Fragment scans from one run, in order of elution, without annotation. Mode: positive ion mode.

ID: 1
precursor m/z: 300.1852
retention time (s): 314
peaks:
m/z=121.0626 | ab=25
m/z=139.0770 | ab=36
m/z=141.1666 | ab=24
m/z=146.1009 | ab=29
m/z=157.0820 | ab=26
m/z=200.2142 | ab=31
m/z=203.2020 | ab=100
m/z=204.2059 | ab=46
m/z=220.2315 | ab=26
m/z=221.2343 | ab=27
m/z=239.1566 | ab=28
m/z=240.1846 | ab=43
m/z=240.2317 | ab=37
m/z=241.2333 | ab=22
m/z=244.0948 | ab=30
m/z=257.2505 | ab=27
m/z=269.1706 | ab=27
m/z=270.1794 | ab=29
m/z=281.2439 | ab=27
m/z=298.2432 | ab=21

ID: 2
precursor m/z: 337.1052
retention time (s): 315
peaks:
m/z=107.0664 | ab=45
m/z=112.9925 | ab=37
m/z=157.0772 | ab=27
m/z=159.1244 | ab=32
m/z=174.1148 | ab=26
m/z=182.9572 | ab=45
m/z=200.1553 | ab=48
m/z=213.9764 | ab=11
m/z=217.0555 | ab=29
m/z=241.1470 | ab=36
m/z=261.0559 | ab=20
m/z=265.1383 | ab=26
m/z=268.8675 | ab=18
m/z=273.0793 | ab=28
m/z=274.0822 | ab=32
m/z=277.1682 | ab=24
m/z=295.1683 | ab=32
m/z=297.1184 | ab=26
m/z=298.1576 | ab=22
m/z=316.1586 | ab=30
m/z=335.1783 | ab=22
m/z=335.2656 | ab=29
m/z=337.1056 | ab=100

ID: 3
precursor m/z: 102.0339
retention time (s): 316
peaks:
m/z=79.0225 | ab=31
m/z=88.0223 | ab=100
m/z=97.0295 | ab=21

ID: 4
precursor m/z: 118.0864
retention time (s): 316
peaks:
m/z=107.5152 | ab=20
m/z=118.0864 | ab=100

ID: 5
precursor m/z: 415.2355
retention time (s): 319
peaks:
m/z=86.1090 | ab=4
m/z=89.0612 | ab=7
m/z=133.0882 | ab=12
m/z=151.0927 | ab=5
m/z=177.1132 | ab=10
m/z=185.1860 | ab=4
m/z=195.1242 | ab=12
m/z=229.2153 | ab=5
m/z=310.2761 | ab=13
m/z=311.2821 | ab=6
m/z=335.2788 | ab=100
m/z=336.2815 | ab=21
m/z=337.2796 | ab=8

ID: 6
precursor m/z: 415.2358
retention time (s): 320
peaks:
m/z=107.0711 | ab=8
m/z=119.0886 | ab=4
m/z=133.0842 | ab=10
m/z=141.1641 | ab=4
m/z=177.1076 | ab=7
m/z=195.1234 | ab=22
m/z=230.2143 | ab=4
m/z=268.2646 | ab=4
m/z=335.2787 | ab=100
m/z=336.2816 | ab=26
m/z=337.2938 | ab=5

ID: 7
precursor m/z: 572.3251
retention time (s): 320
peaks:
m/z=89.0597 | ab=5
m/z=117.0946 | ab=6
m/z=120.9572 | ab=16
m/z=122.9530 | ab=6
m/z=138.9712 | ab=5
m/z=189.1198 | ab=7
m/z=216.2004 | ab=6
m/z=264.9207 | ab=6
m/z=265.0954 | ab=5
m/z=265.2670 | ab=7
m/z=284.1882 | ab=5
m/z=289.0955 | ab=5
m/z=289.1426 | ab=100
m/z=290.1506 | ab=10
m/z=291.1476 | ab=5
m/z=291.9045 | ab=5
m/z=304.1917 | ab=6
m/z=306.1620 | ab=5
m/z=307.1571 | ab=6
m/z=307.1839 | ab=6
m/z=330.1698 | ab=5
m/z=343.1697 | ab=4
m/z=357.2994 | ab=6
m/z=358.2814 | ab=5
m/z=380.3362 | ab=5
m/z=380.4348 | ab=6
m/z=402.1561 | ab=5
m/z=447.6600 | ab=5

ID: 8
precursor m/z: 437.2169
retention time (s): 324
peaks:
m/z=111.1191 | ab=5
m/z=133.0880 | ab=6
m/z=338.2804 | ab=4
m/z=355.0220 | ab=6
m/z=357.2613 | ab=100
m/z=357.3129 | ab=9
m/z=358.2628 | ab=27
m/z=434.8191 | ab=6

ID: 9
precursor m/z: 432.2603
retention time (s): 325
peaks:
m/z=111.0416 | ab=39
m/z=119.0841 | ab=39
m/z=133.0844 | ab=34
m/z=133.9849 | ab=13
m/z=135.0825 | ab=30
m/z=136.9234 | ab=25
m/z=185.1926 | ab=27
m/z=195.1231 | ab=75
m/z=229.2173 | ab=33
m/z=269.2677 | ab=22
m/z=335.2805 | ab=100
m/z=336.2816 | ab=26
m/z=338.2597 | ab=32
m/z=346.1110 | ab=27
m/z=349.2768 | ab=20
m/z=351.1966 | ab=16
m/z=352.1211 | ab=7
m/z=352.3097 | ab=19
m/z=353.2991 | ab=37
m/z=354.7186 | ab=9
m/z=361.1275 | ab=11
m/z=363.1325 | ab=24
m/z=364.1447 | ab=25
m/z=377.1613 | ab=15
m/z=415.2537 | ab=20

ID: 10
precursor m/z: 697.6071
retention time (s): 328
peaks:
m/z=268.2642 | ab=100
m/z=269.2665 | ab=16
m/z=371.3269 | ab=41
m/z=372.3326 | ab=15

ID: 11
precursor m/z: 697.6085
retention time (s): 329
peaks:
m/z=169.1608 | ab=5
m/z=268.2625 | ab=100
m/z=268.3229 | ab=6
m/z=269.2669 | ab=25
m/z=270.2575 | ab=5
m/z=270.9835 | ab=4
m/z=271.0817 | ab=6
m/z=272.1465 | ab=4
m/z=319.1662 | ab=8
m/z=323.1564 | ab=7
m/z=364.8246 | ab=11
m/z=370.9522 | ab=4
m/z=371.3235 | ab=61
m/z=372.3286 | ab=39
m/z=373.3342 | ab=15
m/z=378.3016 | ab=5
m/z=389.2411 | ab=5
m/z=502.4196 | ab=5
m/z=540.4139 | ab=6
m/z=550.3679 | ab=5
m/z=617.4014 | ab=6
m/z=646.4248 | ab=6
m/z=695.3660 | ab=7

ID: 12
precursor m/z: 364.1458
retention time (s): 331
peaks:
m/z=136.9214 | ab=31
m/z=154.9323 | ab=35
m/z=155.9401 | ab=11
m/z=160.9473 | ab=13
m/z=172.9453 | ab=35
m/z=190.9508 | ab=17
m/z=194.9131 | ab=17
m/z=211.9334 | ab=18
m/z=214.9861 | ab=18
m/z=226.1517 | ab=12
m/z=261.1162 | ab=15
m/z=279.1833 | ab=15
m/z=307.1487 | ab=15
m/z=323.1212 | ab=22
m/z=323.7818 | ab=10
m/z=324.1325 | ab=14
m/z=341.1283 | ab=100
m/z=341.2867 | ab=16
m/z=342.3416 | ab=11
m/z=343.1393 | ab=14
m/z=343.1636 | ab=16
m/z=345.1372 | ab=19
m/z=358.9586 | ab=11
m/z=359.1394 | ab=45
m/z=359.1777 | ab=17
m/z=360.1428 | ab=17
m/z=361.1654 | ab=13
m/z=364.1422 | ab=13

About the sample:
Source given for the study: Homo sapiens
Instrument: maXis
This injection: material: personal beauty product; method: UPLC-Q-TOF maXis positive mode
Dataset: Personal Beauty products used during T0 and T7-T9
